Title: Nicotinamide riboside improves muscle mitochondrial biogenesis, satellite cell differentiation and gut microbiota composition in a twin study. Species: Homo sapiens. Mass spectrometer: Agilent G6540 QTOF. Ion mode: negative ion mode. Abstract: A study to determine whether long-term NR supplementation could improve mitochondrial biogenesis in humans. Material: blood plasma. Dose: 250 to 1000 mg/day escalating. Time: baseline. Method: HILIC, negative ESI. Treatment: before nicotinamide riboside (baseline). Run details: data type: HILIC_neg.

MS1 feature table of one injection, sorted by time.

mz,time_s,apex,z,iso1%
522.995,506,1.5e3,-,-
404.998,506,1.4e3,-,-
410.992,506,1.4e3,-,-
378.995,506,1.3e3,-,-
524.996,506,1.2e3,-,-
244.988,507,1.9e3,-,-
226.993,507,1.8e3,-,-
304.990,507,1.3e3,-,-
466.997,507,1.3e3,-,-
610.995,507,1.3e3,-,-
578.995,507,1.3e3,-,-
388.988,507,1.2e3,-,-
546.999,507,1.1e3,-,-
470.991,507,1.4e3,-,-
364.987,508,1.2e3,-,-
406.994,508,1.6e3,-,-
604.996,508,1.4e3,-,-
530.994,508,1.3e3,-,-
274.988,508,1.2e3,-,-
308.995,509,1.5e3,-,-
354.992,509,1.4e3,-,-
644.997,509,1.3e3,-,-
502.998,509,1.3e3,-,-
162.839,510,2.1e3,-,-
484.993,510,1.5e3,-,-
538.994,510,1.3e3,-,-
654.992,510,1.3e3,-,-
588.995,510,1.2e3,-,-
646.997,510,1.2e3,-,-
342.986,510,1.5e3,-,-
332.998,510,1.2e3,-,-
426.987,511,1.2e3,-,-
338.993,511,1.8e3,-,-
322.993,511,1.4e3,-,-
370.992,511,1.2e3,-,-
468.995,512,1.6e3,-,-
422.995,512,1.5e3,-,-
500.996,512,1.3e3,-,-
390.995,513,1.5e3,-,-
600.998,513,1.3e3,-,-
628.999,513,1.3e3,-,-
450.992,513,1.5e3,-,-
118.993,513,1.5e3,-,-
380.995,513,1.2e3,-,-
432.994,514,1.9e3,-,-
412.990,514,1.2e3,-,-
596.996,514,1.2e3,-,-
660.990,514,1.2e3,-,-
414.996,515,1.3e3,-,-
508.992,515,1.3e3,-,-
362.993,515,1.2e3,-,-
630.997,515,1.2e3,-,-
259.001,515,1.3e3,-,-
372.996,515,1.3e3,-,-
226.988,515,1.2e3,-,-
516.996,516,1.4e3,-,-
426.990,516,1.4e3,-,-
498.990,516,1.2e3,-,-
775.001,516,1.2e3,-,-
464.997,516,1.3e3,-,-
620.996,516,1.2e3,-,-
636.997,516,1.2e3,-,-
416.996,517,1.4e3,-,-
587.000,517,1.3e3,-,-
877.001,517,1.2e3,-,-
590.993,517,1.2e3,-,-
318.986,518,1.9e3,-,-
306.995,518,1.3e3,-,-
520.989,518,1.2e3,-,-
466.996,518,1.5e3,-,-
765.001,518,1.2e3,-,-
402.996,518,1.2e3,-,-
624.997,518,1.2e3,-,-
474.986,519,1.4e3,-,-
486.995,519,1.4e3,-,-
460.995,519,1.3e3,-,-
518.999,519,1.2e3,-,-
478.992,519,1.2e3,-,-
352.990,519,1.2e3,-,-
567.003,520,1.2e3,-,-
340.996,521,1.5e3,-,-
292.988,521,1.3e3,-,-
600.992,521,1.2e3,-,-
494.997,521,1.2e3,-,-
370.996,521,1.2e3,-,-
654.991,521,1.2e3,-,-
460.989,521,1.2e3,-,-
648.992,521,1.6e3,-,-
468.989,521,1.4e3,-,-
448.993,521,1.4e3,-,-
524.992,521,1.3e3,-,-
372.996,522,1.6e3,-,-
368.988,522,1.5e3,-,-
484.997,522,1.5e3,-,-
548.998,522,1.3e3,-,-
346.989,522,1.3e3,-,-
682.998,522,1.2e3,-,-
302.990,522,1.2e3,-,-
510.994,522,1.2e3,-,-
364.995,522,1.2e3,-,-
